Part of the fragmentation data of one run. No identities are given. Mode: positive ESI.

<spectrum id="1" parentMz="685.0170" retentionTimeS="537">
<mz>173.1539 115.1123 117.0911 231.1962 371.2379 175.1321 233.1768 429.2813 369.2607 485.3427</mz>
<int>999 442 401 269 224 208 201 175 161 156</int>
</spectrum>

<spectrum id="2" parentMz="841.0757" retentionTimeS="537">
<mz>261.1685 87.0435 698.9863 203.1280 698.4883 341.1972 417.2440 533.3368 534.3351 699.4872</mz>
<int>999 945 627 619 619 612 565 527 488 418</int>
</spectrum>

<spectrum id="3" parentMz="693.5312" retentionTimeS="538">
<mz>173.1542 115.1118 117.0910 231.1957 233.1750 429.2824 175.1328 369.2616 371.2407 311.2185</mz>
<int>999 429 294 290 195 138 134 126 116 97</int>
</spectrum>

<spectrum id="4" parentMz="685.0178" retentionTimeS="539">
<mz>173.1543 115.1119 117.0911 231.1982 233.1754 429.2838 175.1334 369.2618 371.2411 487.3248</mz>
<int>999 450 373 229 219 214 205 183 155 144</int>
</spectrum>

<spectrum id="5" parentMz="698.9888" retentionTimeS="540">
<mz>698.9888 173.1541 115.1119 231.1956 429.2829 117.0913 371.2411 369.2613 311.2204</mz>
<int>999 29 17 9 9 9 8 6 6</int>
</spectrum>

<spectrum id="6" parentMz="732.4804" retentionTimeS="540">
<mz>698.4861 698.9862 699.4872 699.9911 698.6307 700.4951 698.3672 117.0894 691.5541</mz>
<int>999 921 292 147 55 48 45 43 42</int>
</spectrum>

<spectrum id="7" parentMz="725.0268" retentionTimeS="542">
<mz>173.1532 698.4835 231.1972 117.0902 371.2386 115.1135 233.1784 87.0446 485.3451 699.4915</mz>
<int>999 858 497 437 433 394 274 266 261 257</int>
</spectrum>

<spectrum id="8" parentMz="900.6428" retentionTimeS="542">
<mz>563.3848 175.1337 389.2580 506.3358 117.0914 680.4532 621.4136 291.2128 447.2908 233.1781</mz>
<int>999 991 887 767 759 735 711 703 695 687</int>
</spectrum>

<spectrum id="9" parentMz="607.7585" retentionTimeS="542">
<mz>447.2963 563.3767 505.3324 175.1362 331.2073 429.2733 545.8588 389.2501 295.8774 242.0074</mz>
<int>999 811 740 681 646 576 576 564 552 540</int>
</spectrum>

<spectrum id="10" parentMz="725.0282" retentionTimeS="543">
<mz>173.1538 115.1120 117.0912 231.1943 371.2420 233.1750 369.2641 429.2794 174.1575 159.1407</mz>
<int>999 411 405 359 233 220 196 194 141 136</int>
</spectrum>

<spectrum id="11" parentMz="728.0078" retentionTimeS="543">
<mz>728.0078 173.1539 231.1962 115.1116 429.2855 445.3132 185.1362 371.2372 369.2625 233.1742</mz>
<int>999 102 34 31 30 23 20 18 18 17</int>
</spectrum>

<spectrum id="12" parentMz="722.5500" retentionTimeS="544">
<mz>173.1534 115.1113 231.1948 117.0908 233.1746 175.1330 174.1559 371.2408 369.2615 291.2196</mz>
<int>999 665 420 350 219 214 145 115 113 105</int>
</spectrum>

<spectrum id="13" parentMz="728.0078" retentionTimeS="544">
<mz>728.0080 173.1539 115.1130 231.1956 429.2828 117.0912 371.2397 387.2723 185.1344 174.1562</mz>
<int>999 59 27 26 17 16 15 15 14 13</int>
</spectrum>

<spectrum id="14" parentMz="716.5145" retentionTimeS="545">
<mz>173.1536 117.0913 115.1109 233.1750 231.1945 371.2398 369.2610 174.1568 311.2189 445.3120</mz>
<int>999 472 372 334 241 234 184 177 177 170</int>
</spectrum>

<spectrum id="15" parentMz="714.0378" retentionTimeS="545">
<mz>173.1540 115.1120 117.0919 233.1751 231.1950 487.3281 311.2201 174.1572 175.1341 429.2794</mz>
<int>999 389 367 352 300 216 179 159 144 138</int>
</spectrum>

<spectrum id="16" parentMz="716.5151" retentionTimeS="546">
<mz>173.1540 115.1119 117.0914 231.1965 429.2826 371.2406 174.1579 233.1747 175.1323 487.3238</mz>
<int>999 410 313 313 278 258 207 172 158 157</int>
</spectrum>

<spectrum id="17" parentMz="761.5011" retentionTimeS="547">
<mz>727.5060 728.0081 729.0099 728.5093 729.5120 101.0687 727.3925 757.5261</mz>
<int>999 764 278 270 88 57 53 47</int>
</spectrum>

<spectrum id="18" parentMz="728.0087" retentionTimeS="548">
<mz>728.0092 173.1540 115.1117 231.1956 429.2824 371.2409 117.0912 369.2616 214.1554 185.1338</mz>
<int>999 41 18 13 11 9 8 8 8 7</int>
</spectrum>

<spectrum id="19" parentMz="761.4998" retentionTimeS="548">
<mz>728.0070 727.5058 728.5085 729.0062 729.5178 233.0244 728.5904</mz>
<int>999 979 338 133 85 54 54</int>
</spectrum>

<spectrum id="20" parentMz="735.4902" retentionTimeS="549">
<mz>735.4890 87.0415 233.0275 444.9979 702.1302 235.2489 549.1763 206.1618 263.9332 733.4848</mz>
<int>999 152 118 107 100 97 94 92 92 92</int>
</spectrum>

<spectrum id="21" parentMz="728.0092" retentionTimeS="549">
<mz>728.0092 173.1538 115.1119 231.1956 429.2817 185.1343 214.1558 117.0909 371.2410 487.3252</mz>
<int>999 43 20 14 10 8 8 8 8 7</int>
</spectrum>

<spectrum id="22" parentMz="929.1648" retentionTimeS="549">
<mz>117.0919 175.1334 233.1746 291.2137 447.2940 157.1190 186.1236 621.4130 727.5090 795.5411</mz>
<int>999 861 680 615 615 485 463 456 442 442</int>
</spectrum>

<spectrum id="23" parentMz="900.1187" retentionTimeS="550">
<mz>87.0445 203.1271 341.1931 233.1748 727.5048 117.0885 115.0733 319.2057 313.1922 261.1716</mz>
<int>999 615 564 397 380 351 251 242 230 213</int>
</spectrum>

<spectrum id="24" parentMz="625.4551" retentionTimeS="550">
<mz>622.0308 623.0301 447.2971 389.2504 505.3382 621.4165 117.0876 542.0214 457.9790 371.2426</mz>
<int>999 465 194 186 159 146 124 122 120 115</int>
</spectrum>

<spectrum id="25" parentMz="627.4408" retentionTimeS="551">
<mz>447.2917 438.2900 563.3798 389.2517 621.4172 505.3328 186.1265 603.4088 175.1341 438.7883</mz>
<int>999 808 799 791 764 704 643 643 565 547</int>
</spectrum>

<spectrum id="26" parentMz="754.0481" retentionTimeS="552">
<mz>173.1534 231.1979 115.1107 117.0895 727.5109 429.2802 289.2354 427.2978 387.2671 717.5289</mz>
<int>999 830 794 473 436 317 284 275 243 238</int>
</spectrum>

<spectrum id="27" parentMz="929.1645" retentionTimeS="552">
<mz>117.0910 233.1774 505.3264 679.4541 447.2908 291.2186 563.3798 157.1242 737.4953 854.6005</mz>
<int>999 850 837 661 571 558 506 460 448 409</int>
</spectrum>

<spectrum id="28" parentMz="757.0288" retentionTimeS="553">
<mz>757.0289 173.1533 231.1959 115.1125 371.2427 429.2814 214.1552 487.3206 369.2595 738.5092</mz>
<int>999 107 45 43 41 36 34 32 29 23</int>
</spectrum>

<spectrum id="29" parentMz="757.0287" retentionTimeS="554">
<mz>757.0292 173.1532 115.1120 231.1968 117.0899 369.2600 429.2817 185.1357 243.1765 214.1559</mz>
<int>999 71 27 24 23 22 18 17 15 12</int>
</spectrum>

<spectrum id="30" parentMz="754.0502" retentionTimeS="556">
<mz>173.1540 115.1117 231.1958 117.0909 185.1340 371.2396 214.1551 233.1749 429.2826 289.2372</mz>
<int>999 419 293 290 186 174 149 145 128 124</int>
</spectrum>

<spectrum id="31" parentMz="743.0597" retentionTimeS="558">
<mz>173.1537 115.1108 117.0914 231.1956 429.2833 233.1749 175.1338 371.2410 311.2178 369.2605</mz>
<int>999 494 398 292 199 185 160 130 127 122</int>
</spectrum>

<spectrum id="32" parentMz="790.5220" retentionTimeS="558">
<mz>756.5269 757.0302 757.5299 758.0261 758.5422 87.0434 214.9842 755.1361 756.9446 770.6709</mz>
<int>999 738 455 178 112 56 48 43 42 41</int>
</spectrum>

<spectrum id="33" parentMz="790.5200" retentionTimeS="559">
<mz>756.5281 757.0308 757.5297 758.0357 758.5254 769.6899 758.1139 297.1030 293.9022 216.1775</mz>
<int>999 796 342 94 65 59 55 48 46 45</int>
</spectrum>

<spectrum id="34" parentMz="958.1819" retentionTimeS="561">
<mz>175.1317 233.1750 117.0898 563.3752 447.2915 737.4990 244.1708 390.2500 291.2182 505.3304</mz>
<int>999 938 919 656 625 600 595 509 490 466</int>
</spectrum>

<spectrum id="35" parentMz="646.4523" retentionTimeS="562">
<mz>505.3342 389.2524 233.1747 621.4161 429.2876 563.3703 447.2891 622.4186 117.0923 467.8163</mz>
<int>999 927 697 676 568 560 554 532 510 460</int>
</spectrum>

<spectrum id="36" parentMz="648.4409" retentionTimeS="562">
<mz>648.4397 447.2919 505.3354 563.3813 467.3146 313.1962 438.7877 95.0860 409.2660 389.2509</mz>
<int>999 160 125 125 106 92 92 91 91 89</int>
</spectrum>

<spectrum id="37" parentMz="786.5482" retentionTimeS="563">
<mz>786.5518 173.1535 231.1969 756.5300 115.1131 757.0159 427.3065 429.2802 769.6721 117.0901</mz>
<int>999 180 168 107 79 72 67 67 57 56</int>
</spectrum>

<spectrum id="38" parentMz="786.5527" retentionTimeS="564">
<mz>786.5519 173.1540 231.1980 214.1543 429.2859 185.1370 371.2406 115.1119 174.1572 117.0925</mz>
<int>999 171 64 53 50 48 46 42 41 41</int>
</spectrum>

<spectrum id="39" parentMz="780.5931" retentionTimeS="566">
<mz>173.1543 231.1962 117.0909 115.1117 233.1760 429.2810 175.1332 487.3229 371.2411 311.2208</mz>
<int>999 338 317 294 204 147 137 136 124 117</int>
</spectrum>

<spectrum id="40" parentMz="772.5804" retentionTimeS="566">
<mz>173.1537 115.1112 117.0911 231.1964 233.1736 174.1595 175.1319 429.2838 445.3127 543.3948</mz>
<int>999 470 391 300 300 298 297 283 167 152</int>
</spectrum>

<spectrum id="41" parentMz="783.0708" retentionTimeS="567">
<mz>173.1538 115.1115 231.1951 117.0910 214.1552 233.1754 429.2815 185.1336 174.1575 371.2405</mz>
<int>999 440 364 247 214 214 185 150 135 131</int>
</spectrum>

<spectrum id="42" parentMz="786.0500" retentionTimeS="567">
<mz>786.0507 173.1536 115.1113 231.1952 214.1551 174.1580 429.2830 185.1339 371.2390 487.3220</mz>
<int>999 71 29 28 26 14 14 13 13 12</int>
</spectrum>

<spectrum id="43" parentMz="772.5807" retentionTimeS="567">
<mz>173.1536 117.0915 231.1945 115.1112 233.1755 429.2827 487.3216 371.2388 174.1559 311.2217</mz>
<int>999 540 443 416 360 232 183 181 180 148</int>
</spectrum>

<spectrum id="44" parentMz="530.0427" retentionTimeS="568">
<mz>173.1511 231.1991 184.8894 115.1101 438.2811 203.0654 522.6927 139.0757 485.3373 277.1359</mz>
<int>999 648 635 554 554 540 526 513 500 459</int>
</spectrum>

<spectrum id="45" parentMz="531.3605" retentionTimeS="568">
<mz>531.3606 371.2387 386.9581 311.2285 486.3304 209.0787 529.4100 300.9527 319.0858 487.3204</mz>
<int>999 151 111 104 104 99 99 97 95 93</int>
</spectrum>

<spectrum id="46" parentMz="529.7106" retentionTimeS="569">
<mz>117.0879 173.1564 429.2902 311.2224 437.8060 313.2093 232.1893 256.1620 133.0897 137.0566</mz>
<int>999 732 546 488 441 430 418 395 383 383</int>
</spectrum>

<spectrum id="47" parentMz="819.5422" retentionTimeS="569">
<mz>785.5467 786.0499 786.5498 787.0491 816.6541 787.5589 698.4468 371.2379 815.6245 121.0997</mz>
<int>999 892 361 279 75 70 57 54 52 50</int>
</spectrum>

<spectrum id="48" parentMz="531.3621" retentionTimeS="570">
<mz>531.3604 233.1797 158.9681 195.9710 173.1536 229.0081 379.7625 142.8901 311.2173 371.2324</mz>
<int>999 235 214 197 193 193 176 151 151 151</int>
</spectrum>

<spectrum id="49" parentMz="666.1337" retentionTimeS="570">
<mz>233.1770 175.1328 311.2935 117.0888 447.2957 331.2120 255.1587 621.4097 313.1966 554.3686</mz>
<int>999 904 870 749 740 672 637 542 500 474</int>
</spectrum>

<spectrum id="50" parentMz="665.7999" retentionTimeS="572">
<mz>389.2500 233.1768 563.3760 117.0924 447.2986 621.4183 467.3079 380.2486 351.2294 409.2710</mz>
<int>999 903 903 784 718 696 584 548 503 488</int>
</spectrum>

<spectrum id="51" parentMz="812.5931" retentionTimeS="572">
<mz>173.1540 786.0552 231.1973 371.2372 232.2003 785.5416 786.5631 214.1555 812.5958 191.1663</mz>
<int>999 843 811 487 441 441 415 383 376 350</int>
</spectrum>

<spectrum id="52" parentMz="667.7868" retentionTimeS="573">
<mz>667.7873 447.2924 311.2959 117.0903 505.3402 380.2428 438.2870 233.1727 621.4188 312.2949</mz>
<int>999 226 156 126 120 118 116 108 98 90</int>
</spectrum>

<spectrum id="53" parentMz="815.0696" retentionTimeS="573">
<mz>815.0714 173.1538 115.1134 231.1957 429.2784 786.0499 371.2375 117.0908 795.5452 503.3625</mz>
<int>999 208 104 88 71 66 64 59 57 57</int>
</spectrum>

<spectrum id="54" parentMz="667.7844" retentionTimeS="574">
<mz>667.7880 311.2936 621.4146 389.2466 505.3282 496.8199 603.4113 117.0896 496.3327 87.0425</mz>
<int>999 214 153 152 145 117 112 108 107 102</int>
</spectrum>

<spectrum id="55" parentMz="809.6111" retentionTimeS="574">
<mz>173.1554 115.1122 117.0911 175.1329 231.1938 233.1735 429.2827 387.2741 214.1521 369.2592</mz>
<int>999 407 259 233 228 184 179 142 134 134</int>
</spectrum>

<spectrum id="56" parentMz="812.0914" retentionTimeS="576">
<mz>173.1539 115.1120 231.1960 117.0910 214.1546 233.1755 429.2828 371.2398 289.2376 185.1336</mz>
<int>999 403 392 203 174 165 148 144 140 140</int>
</spectrum>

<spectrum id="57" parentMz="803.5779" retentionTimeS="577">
<mz>173.1533 115.1123 117.0899 231.1950 429.2793 233.1781 175.1343 485.3465 371.2406 174.1583</mz>
<int>999 526 298 298 257 239 218 212 209 203</int>
</spectrum>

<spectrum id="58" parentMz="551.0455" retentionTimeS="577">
<mz>551.0462 429.2809 371.2422 195.9642 408.2946 446.3098 496.9879 235.0353 548.3063 549.3052</mz>
<int>999 226 152 132 132 132 132 125 125 125</int>
</spectrum>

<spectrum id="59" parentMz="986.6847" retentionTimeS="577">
<mz>87.0425 986.6854 203.1281 175.1345 319.2104 145.0839 117.0897 795.5422 115.0749 737.5043</mz>
<int>999 868 710 573 479 463 431 431 410 384</int>
</spectrum>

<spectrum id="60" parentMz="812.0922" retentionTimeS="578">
<mz>173.1542 115.1119 231.1962 117.0909 185.1343 233.1758 214.1558 289.2373 371.2406 429.2835</mz>
<int>999 373 358 261 158 151 144 123 121 119</int>
</spectrum>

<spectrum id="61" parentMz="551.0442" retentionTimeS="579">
<mz>551.0439 466.8185 173.1519 115.1132 194.0249 543.3805 387.2759 311.2202 337.1789 399.2671</mz>
<int>999 120 114 98 98 94 88 81 81 81</int>
</spectrum>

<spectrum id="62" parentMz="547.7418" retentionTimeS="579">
<mz>298.3443 115.1156 311.2193 173.1543 429.2797 447.2878 545.3611 388.2845 487.3219 504.3448</mz>
<int>999 839 813 759 666 639 639 559 546 519</int>
</spectrum>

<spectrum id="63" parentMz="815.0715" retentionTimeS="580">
<mz>815.0718 173.1541 115.1120 231.1962 214.1549 429.2819 185.1348 243.1749 117.0908 174.1571</mz>
<int>999 57 34 31 21 20 18 16 15 12</int>
</spectrum>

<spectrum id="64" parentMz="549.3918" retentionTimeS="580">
<mz>173.1527 544.8776 371.2424 369.2589 446.3041 305.1371 298.3481 255.1521 311.2187 543.3897</mz>
<int>999 758 700 539 539 528 517 494 471 459</int>
</spectrum>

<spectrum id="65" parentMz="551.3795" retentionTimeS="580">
<mz>551.3779 117.0923 298.3437 369.2587 311.2208 173.1545 123.0867 505.3398 389.2433 225.0861</mz>
<int>999 358 262 210 203 184 170 151 129 125</int>
</spectrum>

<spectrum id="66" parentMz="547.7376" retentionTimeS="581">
<mz>369.2596 387.2813 505.3383 195.9686 311.2198 516.3156 155.1496 399.2630 117.0888 181.0455</mz>
<int>999 901 881 862 823 783 764 764 744 705</int>
</spectrum>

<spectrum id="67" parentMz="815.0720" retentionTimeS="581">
<mz>815.0721 173.1538 115.1118 231.1958 214.1551 185.1341 117.0906 429.2823 371.2411 243.1772</mz>
<int>999 106 47 31 24 23 17 16 15 12</int>
</spectrum>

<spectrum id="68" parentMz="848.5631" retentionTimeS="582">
<mz>814.5689 815.0720 815.5709 845.0692 816.0741 241.0883 815.3656 816.5691 818.5582 484.9857</mz>
<int>999 685 269 186 156 85 82 82 80 74</int>
</spectrum>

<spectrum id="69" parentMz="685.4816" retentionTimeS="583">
<mz>447.2904 117.0914 429.2824 389.2500 467.3066 505.3340 371.2406 400.2593 679.4622 313.1967</mz>
<int>999 847 717 634 606 606 593 579 517 503</int>
</spectrum>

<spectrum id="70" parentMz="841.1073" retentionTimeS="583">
<mz>173.1548 814.5697 815.0717 115.1111 289.2373 174.1534 175.1320 233.1742 427.3066 369.2633</mz>
<int>999 884 776 738 722 669 538 515 453 430</int>
</spectrum>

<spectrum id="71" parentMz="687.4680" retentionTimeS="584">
<mz>687.4691 685.4373 389.2469 679.4587 447.2947 505.3319 563.3724 583.4052 564.3845 670.4457</mz>
<int>999 289 270 248 242 199 193 173 135 131</int>
</spectrum>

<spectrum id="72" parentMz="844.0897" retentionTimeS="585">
<mz>844.0908 173.1536 117.0903 814.5626 115.1105 430.2837 231.1959 429.2795 214.1577 487.3073</mz>
<int>999 117 73 56 54 51 50 50 45 45</int>
</spectrum>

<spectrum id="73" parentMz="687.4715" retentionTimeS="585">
<mz>687.4689 685.4358 313.1953 380.2417 679.4503 447.2976 563.3774 621.4185 438.2875 496.8282</mz>
<int>999 364 252 228 224 216 199 199 197 175</int>
</spectrum>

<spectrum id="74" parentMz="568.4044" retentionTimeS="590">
<mz>173.1548 563.3693 311.2153 427.3036 369.2620 387.2716 117.0897 231.1937 561.3935 505.3386</mz>
<int>999 807 608 508 500 500 466 466 441 425</int>
</spectrum>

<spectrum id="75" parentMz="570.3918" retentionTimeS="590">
<mz>570.3901 503.3693 563.3633 487.3315 117.0900 369.2637 427.2982 531.4200 564.4243 141.0367</mz>
<int>999 76 71 67 65 63 58 57 57 53</int>
</spectrum>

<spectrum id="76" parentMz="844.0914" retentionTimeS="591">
<mz>844.0909 173.1536 115.1116 231.1953 214.1542 185.1343 371.2403 429.2794 117.0908 174.1579</mz>
<int>999 102 54 41 35 31 24 23 21 16</int>
</spectrum>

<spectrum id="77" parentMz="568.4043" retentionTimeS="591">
<mz>173.1548 447.2974 429.2835 564.3740 117.0887 525.3457 445.3125 253.9289 371.2408 505.3273</mz>
<int>999 892 863 630 611 534 524 514 504 504</int>
</spectrum>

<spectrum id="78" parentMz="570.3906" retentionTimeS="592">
<mz>570.3899 173.1556 408.2741 563.3713 387.2772 311.2179 429.2813 117.0890 313.2020 255.1361</mz>
<int>999 81 66 60 59 57 56 51 46 44</int>
</spectrum>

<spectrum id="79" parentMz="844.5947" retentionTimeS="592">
<mz>844.5942 173.1540 115.1127 214.1553 371.2396 231.1957 185.1342 174.1565 289.2370 117.0907</mz>
<int>999 113 55 53 52 44 41 26 26 25</int>
</spectrum>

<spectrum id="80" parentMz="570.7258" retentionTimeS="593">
<mz>570.7270 329.2256 430.2898 447.2865 563.3718 173.1520 445.3114 429.2828 503.3397 380.1897</mz>
<int>999 91 81 73 72 71 71 63 62 60</int>
</spectrum>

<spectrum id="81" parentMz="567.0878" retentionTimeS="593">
<mz>173.1556 563.3744 311.2215 282.2853 310.3087 429.2875 233.1707 313.2060 487.3309 283.2843</mz>
<int>999 535 458 432 419 380 335 335 329 303</int>
</spectrum>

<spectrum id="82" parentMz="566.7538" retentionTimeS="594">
<mz>310.3110 564.3868 387.2658 563.3824 173.1541 445.3119 282.2775 369.2554 429.2823 175.1325</mz>
<int>999 783 762 752 741 711 700 679 679 639</int>
</spectrum>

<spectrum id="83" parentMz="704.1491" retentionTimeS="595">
<mz>175.1332 87.0438 563.3746 467.3069 313.1976 679.4575 255.1507 234.1783 380.2415 108.0881</mz>
<int>999 957 893 786 712 680 584 574 468 457</int>
</spectrum>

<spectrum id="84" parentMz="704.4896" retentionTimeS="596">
<mz>505.3390 87.0433 380.2358 496.3255 429.2932 233.1704 261.1680 563.3794 447.2902 327.2012</mz>
<int>999 929 859 837 767 709 697 639 593 581</int>
</spectrum>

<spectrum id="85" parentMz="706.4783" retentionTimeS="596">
<mz>706.4809 447.2910 389.2543 101.0950 226.9560 505.3343 409.2675 525.3491 117.0912 467.3109</mz>
<int>999 172 157 116 114 110 107 104 98 91</int>
</spectrum>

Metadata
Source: Homo sapiens
Mass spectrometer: maXis
Sample: treatment: immunosuppressant therapy after organ transplant; material: axilla skin swab; time: clinic visit; side: Right; extract: methanol 100%; clinical group: transplant recipients, chronic illness; method: reverse phase C18, ESI positive, maXis Impact HD
Project: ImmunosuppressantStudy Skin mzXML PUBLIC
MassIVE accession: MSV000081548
